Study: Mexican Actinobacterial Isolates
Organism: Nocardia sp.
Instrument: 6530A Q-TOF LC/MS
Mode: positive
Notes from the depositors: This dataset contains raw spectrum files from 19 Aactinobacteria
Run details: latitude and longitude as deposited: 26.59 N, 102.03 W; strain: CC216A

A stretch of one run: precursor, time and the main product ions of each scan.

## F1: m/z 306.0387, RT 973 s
277.0816 100
276.0778 83
244.0498 66
274.9568 46
245.0619 30
272.9869 27
286.9274 25
301.9486 25
240.9742 24
210.0584 23

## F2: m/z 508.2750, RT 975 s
383.2255 100
312.1924 49
298.1408 49
411.2183 33
227.0986 32
132.1047 32
180.1033 30
199.1142 24
340.1825 17
86.0945 14

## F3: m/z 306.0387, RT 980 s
244.0541 100
277.0823 53
182.0697 43
276.0756 42
245.0513 38
272.9817 34
300.9645 29
217.0460 29
278.0844 28
199.9977 28

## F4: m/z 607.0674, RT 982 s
313.9821 100
169.0982 97
255.9988 71
529.0641 69
320.0055 63
420.2184 63
301.9739 59
304.9784 53
299.9612 51
289.9897 51

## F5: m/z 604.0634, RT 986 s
314.0051 100
454.0088 44
246.1323 27
257.9932 25
341.9902 24
451.0662 23
503.0270 21
270.9746 21
224.9905 21
327.9769 13

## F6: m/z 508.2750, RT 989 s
312.1812 100
199.1079 72
298.1300 66
86.0977 51
312.8540 22
409.2389 21
258.1486 17
120.0749 13
411.2322 11
96.0369 9

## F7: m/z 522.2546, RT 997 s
407.7574 100
181.0932 56
100.0362 28
182.0925 13
114.0952 11
323.8018 9
203.1359 4
234.0620 4
408.0138 3
387.4306 3

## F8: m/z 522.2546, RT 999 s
181.0952 100
98.0581 36
209.0941 29
109.0637 22
55.0519 15
186.0108 13
248.9378 3

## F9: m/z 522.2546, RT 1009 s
181.0959 100
183.0757 36
277.0559 15
387.9895 9
340.9586 6
100.0398 5

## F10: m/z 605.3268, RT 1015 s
203.1311 100
189.0589 55
70.0627 47
301.1854 37
288.1250 24
314.9854 13
421.1393 13
541.2086 11
498.2875 11
545.2350 10

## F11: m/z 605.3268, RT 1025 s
203.1368 100
189.0633 70
420.1219 35
70.0641 32
132.0967 24
315.0134 19
100.0347 16
288.1418 15
169.1005 13
187.1033 7

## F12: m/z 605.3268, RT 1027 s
203.1354 100
189.0676 82
70.0644 34
100.0343 29
300.1808 28
197.1214 12
169.0949 11
187.1072 10
317.0056 9
179.0805 8

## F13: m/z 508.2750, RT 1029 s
120.0777 100
70.0600 50
199.1126 39
181.1046 20
208.0019 13
147.1125 11

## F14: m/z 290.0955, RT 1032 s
244.0477 100
188.9423 75
290.0958 21
258.0578 17
58.0667 13
210.0563 12
202.1011 8

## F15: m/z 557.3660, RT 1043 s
86.0983 100
185.1277 75
157.1264 62
232.1643 27
225.1858 8
228.1908 4

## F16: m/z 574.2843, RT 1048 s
159.0629 100
99.0430 62
216.1259 35
360.1617 28
81.0731 17
84.0796 15
102.0933 14
115.0447 9
67.0535 9
159.8178 8

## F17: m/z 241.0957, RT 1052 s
223.0944 100
195.0819 15
125.0584 14
170.0904 13
181.0768 8

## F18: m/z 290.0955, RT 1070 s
244.0519 100
139.1054 19
244.3050 10
231.0462 8
145.0535 3

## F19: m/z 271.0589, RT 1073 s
225.0734 100
141.0684 27
215.0680 14

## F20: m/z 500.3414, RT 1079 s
86.0931 100
316.2326 42
252.2049 35
199.1748 21
175.0359 8
127.0856 5

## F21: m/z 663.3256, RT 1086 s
247.0618 100
132.1032 75
203.1357 28
544.1792 24
496.0001 22
130.0588 12
409.8861 9
184.1616 6

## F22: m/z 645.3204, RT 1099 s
157.1306 100
84.0821 64
185.1306 48
203.1530 33
132.0945 32
520.2770 25
247.0766 23
105.9361 6
466.2122 6

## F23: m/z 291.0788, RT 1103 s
231.0587 100
216.0319 46
185.0635 13
259.0477 9
186.0108 8
157.0834 6
216.2268 4
231.9070 2
230.1028 2
199.9691 1

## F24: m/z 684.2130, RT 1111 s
288.0508 100
191.0347 93
373.1665 64
162.0880 25
250.0733 24
99.0026 20
448.0998 19
219.0266 18
276.1196 16
268.1588 16

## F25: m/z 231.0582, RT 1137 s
201.0429 100
116.0620 55
172.0227 49
216.0302 33
231.0547 19
156.8231 16

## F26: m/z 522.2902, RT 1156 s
194.1149 100
312.1907 23
276.1704 23
208.0234 14
258.1424 13
98.0987 10
186.1466 8
203.1358 8
258.7424 7
136.1181 3

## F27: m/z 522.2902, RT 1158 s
194.1174 100
86.0965 28
407.2560 26
151.0935 20
338.1716 18
276.1671 15
298.1405 15
329.1712 13
231.0633 13
312.1922 12

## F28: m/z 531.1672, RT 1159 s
293.0541 100
366.0941 76
348.0820 48
173.1249 31
312.0703 22
379.8966 20
322.1037 19
130.0621 17
286.1314 15
310.0802 11

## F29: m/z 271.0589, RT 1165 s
243.0726 100
187.0334 97
128.5369 17

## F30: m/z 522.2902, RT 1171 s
194.1160 100
86.0939 53
258.1474 48
411.2378 16
84.0808 13
478.2823 11
142.0826 11
329.1889 11
55.0513 10
312.1866 7

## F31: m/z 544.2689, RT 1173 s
431.1817 100
544.2764 55
249.0773 21
149.0298 21
298.1499 17
108.0881 17
84.0794 9
67.0560 9
236.0700 8
201.1361 7

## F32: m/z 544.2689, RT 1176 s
544.2726 100
431.1930 30
249.0831 14
342.1306 11
513.1350 4

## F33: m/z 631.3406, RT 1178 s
203.1370 100
132.0991 94
221.0871 71
100.0367 54
72.0448 48
152.0880 25
72.0774 25
522.2473 21
181.0251 17
301.1860 16

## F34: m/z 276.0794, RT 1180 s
216.0383 100
244.0454 50
212.0869 23
226.0405 16
201.0487 16
170.0839 9
185.0497 8
217.0345 8
244.8348 7

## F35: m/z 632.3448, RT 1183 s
203.1371 100
132.0998 95
124.1091 59
301.1953 45
233.0963 40
150.0574 34
319.1409 25
304.1220 25
204.1355 23
448.2136 22

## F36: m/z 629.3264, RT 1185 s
142.0903 100
302.1516 99
68.0492 98
121.0456 86
175.1158 48
286.1180 41
167.0764 39
269.1317 39
151.9325 37
114.0862 35

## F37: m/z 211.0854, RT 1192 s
211.0852 100
137.0955 39
55.0536 37
133.1031 35
107.0822 23
95.0901 20
67.0573 16
109.0984 15
83.0906 11
81.0731 7

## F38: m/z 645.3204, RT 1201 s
395.6828 100
203.1374 36
100.0355 29
183.0747 22
233.0908 22
167.0845 19
221.0862 18
112.0344 11
628.1505 9
192.0697 7

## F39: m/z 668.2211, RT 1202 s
400.6687 100
70.0251 54
479.1218 53
568.1908 48
331.0911 43
59.0628 36
346.0988 36
105.0668 26
115.0477 24
520.3679 22

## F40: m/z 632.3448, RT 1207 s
100.0392 100
203.1383 67
70.0636 60
286.1516 54
150.0490 44
257.0881 43
300.1838 39
314.1496 36
306.1721 31
132.0953 31

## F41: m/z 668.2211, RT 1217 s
70.0269 100
230.0665 59
91.0537 58
145.0619 54
213.0905 54
451.1326 53
93.0688 50
320.1465 47
357.2624 46
187.1033 43

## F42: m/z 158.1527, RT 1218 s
57.0703 100
102.0909 64
106.3216 19
158.1513 7
57.1158 5

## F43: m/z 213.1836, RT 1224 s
85.0635 100
59.3256 17
97.5371 5

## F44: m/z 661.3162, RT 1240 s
494.1293 100
55.0565 72
207.1401 59
311.0292 55
433.1327 52
86.0917 51
348.1436 43
70.0644 41
250.0186 41
505.1917 37

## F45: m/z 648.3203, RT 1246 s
203.1302 100
409.1567 26
493.9268 18
421.1018 18
250.0626 17
70.0650 16
234.0698 15

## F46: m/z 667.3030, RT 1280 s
391.1970 100
554.2219 91
483.1814 84
320.1591 57
308.1656 38
667.3036 37
240.0796 27
322.1695 27
269.0476 24
334.1739 24

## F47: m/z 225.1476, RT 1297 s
82.9113 100
197.1055 55
193.7589 36
111.6986 24

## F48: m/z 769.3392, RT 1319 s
203.1375 100
132.0991 38
154.0865 35
327.1017 32
70.0612 31
325.0826 30
86.0950 28
380.1572 26
242.0365 25
244.0449 21

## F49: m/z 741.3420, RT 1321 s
203.1358 100
297.0876 80
112.1151 79
325.0818 62
132.0969 26
281.0785 23
300.1816 23
243.0370 20
247.0604 19
241.0510 16

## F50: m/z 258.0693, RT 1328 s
210.0612 100
243.0443 75
81.0690 61
198.0623 50
182.0749 44
57.0653 29
242.0238 23
182.1204 23
215.0447 20
213.0315 7

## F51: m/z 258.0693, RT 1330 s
210.0641 100
243.0376 49
198.0660 42
182.0647 27
61.0094 20
177.1404 14
133.0981 12
215.0483 12
109.0988 10
216.0356 8

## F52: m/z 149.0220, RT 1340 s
149.0227 100
121.0306 37
93.0293 19
121.8594 2
123.1410 1

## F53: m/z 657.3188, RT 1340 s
68.0494 100
86.0943 85
455.1895 50
132.0983 44
629.3204 40
203.1392 36
454.2857 32
114.0838 28
461.1851 28
185.1297 27

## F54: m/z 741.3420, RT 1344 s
325.0815 100
124.1108 80
297.0824 42
299.1017 39
132.0994 30
242.0400 19
114.0874 17
396.1923 17
185.1149 16
126.0892 15

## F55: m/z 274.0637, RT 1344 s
242.0337 100
165.8743 57
210.0599 42
259.0330 36
157.0729 34
242.9680 6
210.9962 4

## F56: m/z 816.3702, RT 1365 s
203.1381 100
70.0657 85
124.1123 80
100.0387 42
339.0934 36
300.1891 32
151.0862 31
383.0866 27
169.0954 26
338.1061 23

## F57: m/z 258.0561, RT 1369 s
243.0444 100
210.0649 91
182.0704 40
198.0656 28
215.0562 24
61.0123 23
230.0689 8
242.0371 6
181.0356 6
244.0500 6

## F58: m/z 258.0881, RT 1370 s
243.0435 100
210.0644 93
198.0643 44
182.0723 41
215.0510 19
188.0453 4
226.0114 4
78.0333 4
229.0404 4
197.0546 4

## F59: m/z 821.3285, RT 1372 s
646.2429 100
519.2284 89
575.1931 73
549.2267 72
620.2659 71
109.0588 71
334.1330 66
590.2606 66
492.1974 57
675.2867 53

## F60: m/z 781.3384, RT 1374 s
339.0990 100
124.1062 68
383.0903 49
203.1362 39
268.1717 36
187.1007 22
70.0593 18
340.1172 18
100.0396 17
132.1003 15

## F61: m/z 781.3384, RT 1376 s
132.0954 100
408.2130 43
203.1280 28
124.1153 24
142.0854 23
339.0959 9
185.1276 7
310.6888 4

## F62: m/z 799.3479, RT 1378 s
203.1384 100
132.0998 67
339.0952 60
124.1141 45
100.0381 42
311.1021 28
410.1647 24
86.0916 22
383.0811 21
394.1335 15

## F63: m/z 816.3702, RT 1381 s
339.0891 100
203.1319 66
70.0615 53
367.1050 52
284.8607 21
295.0927 20
337.0561 15
114.1063 13
411.8532 12
151.0826 12

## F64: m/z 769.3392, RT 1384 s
203.1356 100
70.0626 74
169.0983 52
132.1024 51
124.1086 40
283.1023 37
100.0389 32
411.0982 31
299.0984 31
301.0605 30

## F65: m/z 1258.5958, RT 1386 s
339.0937 100
100.0376 49
132.0979 44
311.1041 39
124.1132 35
114.0885 32
86.0984 27
300.1952 22
383.2383 17
537.1671 17

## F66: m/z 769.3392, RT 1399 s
327.1040 100
203.1358 96
124.1111 74
185.1276 47
132.1000 47
299.0973 41
281.0941 41
154.0879 39
245.1227 28
398.1598 27

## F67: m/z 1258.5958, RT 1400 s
203.1355 100
100.0347 94
132.1004 86
300.1871 46
183.0728 35
409.1699 33
519.2058 29
110.0936 29
385.2003 28
126.0851 27

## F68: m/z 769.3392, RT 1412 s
327.0968 100
203.1378 91
142.0845 76
86.0984 71
100.0370 67
132.0972 56
124.1071 39
187.0936 35
157.1330 33
283.1058 31

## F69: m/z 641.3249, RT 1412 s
70.0649 100
243.0748 85
203.1399 67
132.1019 64
100.0352 54
124.1142 38
160.0396 33
261.0880 28
381.0789 22
167.0541 18

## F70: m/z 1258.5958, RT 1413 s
203.1429 100
100.0422 55
72.0439 35
300.1904 28
109.0746 28
169.0982 23
311.1005 21
70.0670 21
448.1126 19
351.1556 16

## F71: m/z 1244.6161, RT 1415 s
86.0959 100
203.1351 82
124.1122 80
480.2855 64
448.1182 62
110.0917 61
300.1906 47
818.3572 41
547.1708 33
100.0393 31

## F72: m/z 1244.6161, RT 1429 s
100.0409 100
294.1567 30
383.2253 15
409.1800 15
508.2560 15
709.3637 13
480.2973 13
411.2033 12
124.1207 10
818.3615 9

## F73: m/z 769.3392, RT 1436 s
70.0660 100
327.0959 92
244.0578 66
124.1097 53
203.1358 50
300.1848 47
325.0845 44
100.0382 32
398.1593 31
741.3220 24

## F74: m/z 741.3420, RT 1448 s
124.1114 100
171.1118 52
185.1215 47
414.1448 45
203.1281 44
187.1146 39
169.0949 32
517.2084 29
477.1367 25
403.0724 24

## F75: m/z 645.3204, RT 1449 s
70.0648 100
203.1321 25
493.1368 23
132.1024 16
254.0440 15
311.1581 14
258.1453 13
282.1699 13
374.6739 12
475.1308 9

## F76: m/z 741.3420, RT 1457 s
709.2681 100
98.1005 69
325.0768 67
242.1607 40
366.1360 31
187.1084 26
133.1104 26
459.1347 22
713.3456 21
414.1624 19

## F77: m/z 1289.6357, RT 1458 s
300.1870 100
169.0938 80
100.0396 79
794.3022 62
241.1516 42
475.1218 30
888.3589 24
642.2105 21
891.4216 21
519.8745 19

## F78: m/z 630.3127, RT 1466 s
100.0387 100
203.1357 96
124.1072 83
86.0943 83
132.0984 57
72.0814 49
270.1417 46
418.1018 36
624.2433 30
338.1114 29

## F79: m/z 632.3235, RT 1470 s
203.1405 100
86.0908 62
100.0395 61
466.1253 58
367.1819 56
312.1884 56
70.0661 54
132.1006 53
368.0965 53
124.1076 51

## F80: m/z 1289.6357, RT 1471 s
203.1389 100
493.1447 88
282.1860 70
300.1904 65
132.0979 51
475.1151 50
419.1928 42
70.0643 35
450.1314 31
1239.4545 29

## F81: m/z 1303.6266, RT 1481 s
203.1416 100
185.1223 58
300.1945 42
475.1274 40
564.2075 38
493.1390 37
467.1075 28
610.2430 27
431.1349 26
635.2117 21

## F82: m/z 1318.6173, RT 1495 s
902.3500 100
167.0775 58
124.1098 54
819.3148 39
462.1244 39
300.1876 34
100.0467 28
241.1489 27
379.0911 25
254.1873 24

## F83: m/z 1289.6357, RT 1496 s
203.1383 100
100.0373 94
70.0657 78
169.0975 62
185.1287 58
300.1936 52
493.1672 51
124.1105 50
400.1044 35
584.2073 35

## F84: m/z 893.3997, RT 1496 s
376.0919 100
203.1352 56
366.0968 47
311.0624 38
495.1428 26
459.1260 23
300.1943 22
561.1706 22
477.1462 22
412.1117 20

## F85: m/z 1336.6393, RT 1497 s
203.1379 100
300.1960 95
140.1013 67
902.3597 50
153.0984 48
903.3577 46
185.1278 46
296.1476 45
80.0481 44
282.1857 41

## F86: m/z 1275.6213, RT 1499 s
459.1301 100
100.0376 76
169.0968 59
372.1281 58
300.1917 53
376.0887 45
449.1453 33
170.1352 27
366.1156 25
476.1939 24

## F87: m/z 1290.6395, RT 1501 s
203.1341 100
493.1341 71
410.0967 39
86.0970 36
300.1945 28
365.0916 25
494.1288 21
124.1113 19
480.2741 19
312.1883 19

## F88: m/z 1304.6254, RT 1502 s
493.1360 100
203.1367 91
410.0934 60
100.0354 29
70.0659 26
132.0990 25
564.1932 24
300.1866 24
86.0934 24
475.1099 21

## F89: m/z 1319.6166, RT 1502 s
203.1364 100
100.0363 55
169.1344 48
139.0814 44
425.1859 35
382.1022 32
227.1101 30
271.0678 28
138.0941 27
199.0990 26

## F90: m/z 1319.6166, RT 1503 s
227.1084 100
447.1290 62
132.1006 61
70.0638 53
791.3309 52
383.2148 50
382.0960 49
496.1479 48
350.1082 47
169.1378 45

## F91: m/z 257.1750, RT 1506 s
81.0718 100
123.1155 31
71.0518 17
57.0703 14
97.0956 11
67.0540 11
107.0839 10
159.1118 7
95.0791 7
142.0969 6

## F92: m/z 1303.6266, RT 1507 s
493.1290 100
203.1346 40
410.0893 35
448.1104 27
467.1248 24
592.1983 20
123.0399 17
300.1921 15
574.1916 14
211.0990 14

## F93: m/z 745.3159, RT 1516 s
632.2229 100
561.1867 96
464.1516 20
347.0568 13
290.1422 11
418.1279 10
599.2458 7
200.9765 6
308.1485 6
460.1266 6

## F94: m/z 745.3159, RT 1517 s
561.1915 100
632.2301 88
418.1314 18
600.2048 15
334.1643 15
418.1988 12
464.1424 12
320.0556 9
745.3099 8
586.2280 8

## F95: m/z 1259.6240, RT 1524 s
459.1246 100
300.1921 72
376.0841 59
100.0367 52
189.1208 50
405.1126 39
449.1427 38
504.1906 35
169.0901 34
151.0381 32

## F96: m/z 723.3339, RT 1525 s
325.0789 100
132.0988 92
242.0429 67
124.1113 66
297.0814 61
187.1151 59
322.1521 48
203.1391 30
295.1142 27
396.1453 27

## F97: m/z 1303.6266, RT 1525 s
203.1469 100
169.0968 92
300.1869 74
507.1576 58
124.1132 46
338.1274 44
132.0992 43
282.1783 42
729.2354 39
70.0671 39

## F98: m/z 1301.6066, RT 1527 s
203.1393 100
112.1094 40
448.1102 39
183.0703 34
88.0734 31
338.2028 22
124.1109 21
365.0656 21
100.0375 20
347.0609 19

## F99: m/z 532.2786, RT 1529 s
119.0853 100
120.0885 17
133.0642 10
91.0551 4
111.0422 4
135.0776 3
83.0507 3
136.0840 2
157.1002 2
55.0531 2

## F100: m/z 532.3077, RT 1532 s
119.0856 100
120.0890 22
133.0677 10
135.0794 6
91.0525 4
111.0426 3
69.0323 3
134.0672 3
85.0301 2
263.1275 2

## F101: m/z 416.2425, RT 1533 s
119.0846 100
135.0788 19
120.0863 18
107.0853 18
136.0808 7
83.0498 7
91.0533 7
69.0335 6
108.0894 5
53.0355 4

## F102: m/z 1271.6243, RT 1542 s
203.1408 100
460.1091 78
459.1340 66
377.0717 55
300.1986 48
100.0363 44
70.0674 36
151.0916 32
282.1796 32
379.0829 30

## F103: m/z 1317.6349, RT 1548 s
507.1463 100
100.0386 82
203.1361 40
300.1898 34
183.0753 34
442.1268 32
714.2768 28
449.1383 28
493.1279 28
86.0993 27

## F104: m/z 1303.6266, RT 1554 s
493.1369 100
203.1382 56
475.1255 38
410.0989 34
428.1009 22
169.0987 21
465.1475 19
183.0729 19
564.1928 19
419.1320 18

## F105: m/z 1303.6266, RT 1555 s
493.1356 100
100.0375 34
203.1341 33
169.1004 27
300.1937 26
476.1092 24
530.2110 20
396.1183 16
475.1237 16
459.1318 15

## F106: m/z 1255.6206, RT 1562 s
459.1305 100
203.1429 32
348.0942 27
86.0956 25
300.1922 21
449.1476 16
477.1415 15
570.1833 13
702.2587 12
100.0393 12

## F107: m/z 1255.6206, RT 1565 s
459.1292 100
203.1403 61
449.1404 51
69.0325 47
124.1136 36
100.0395 34
530.1956 33
86.0997 25
360.1273 21
433.1323 21

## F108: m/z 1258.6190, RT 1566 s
445.1116 100
203.1360 65
300.1919 50
132.1022 49
517.1976 46
459.1207 45
516.1867 43
418.1225 35
349.0926 29
100.0411 28

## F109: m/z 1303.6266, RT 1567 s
459.1287 100
434.1503 28
203.1381 25
507.1527 25
300.1981 20
431.1354 20
100.0878 18
169.0921 16
376.0835 14
405.1414 14

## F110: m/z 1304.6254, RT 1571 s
459.1299 100
507.1474 64
203.1405 56
479.1577 28
114.0922 28
132.0988 26
100.0380 26
86.1000 25
508.1501 25
387.1394 22

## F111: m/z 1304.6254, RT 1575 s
507.1535 100
100.0353 55
459.1302 55
431.1297 44
203.1376 34
300.1950 33
70.0672 29
86.0997 28
132.1028 28
169.0937 27

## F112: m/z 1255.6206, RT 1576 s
459.1296 100
449.1425 30
376.0913 26
530.1933 23
100.0408 22
203.1405 19
300.1893 13
558.1922 12
433.1413 10
431.1383 10

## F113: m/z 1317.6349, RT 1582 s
507.1469 100
203.1426 27
459.1312 26
424.1105 25
300.1936 21
86.0997 20
70.0641 17
479.1634 16
157.1248 16
265.0818 15

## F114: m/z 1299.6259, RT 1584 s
459.1284 100
169.0967 28
530.2007 22
300.1934 17
220.1813 14
901.3572 12
558.1897 12
477.1417 12
493.1803 12
387.1509 11

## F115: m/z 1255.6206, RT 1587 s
459.1292 100
203.1362 30
300.1870 24
376.0902 21
431.1368 19
530.2024 14
449.1369 13
86.0951 10
100.0380 10
558.1818 9

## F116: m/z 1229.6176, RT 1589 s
459.1267 100
376.0940 57
86.0936 56
387.1468 48
143.0785 44
431.1360 44
477.1334 40
449.1451 36
169.0961 32
558.1981 31

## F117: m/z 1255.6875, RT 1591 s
459.1290 100
376.0914 30
203.1378 25
300.1924 24
431.1335 20
86.0940 15
530.1995 15
449.1434 10
366.1107 9
445.1282 9

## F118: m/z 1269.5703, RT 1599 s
459.1301 100
203.1371 24
376.0884 22
431.1380 14
530.1991 12
70.0659 10
449.1441 9
300.1910 8
100.0387 8
558.1915 7
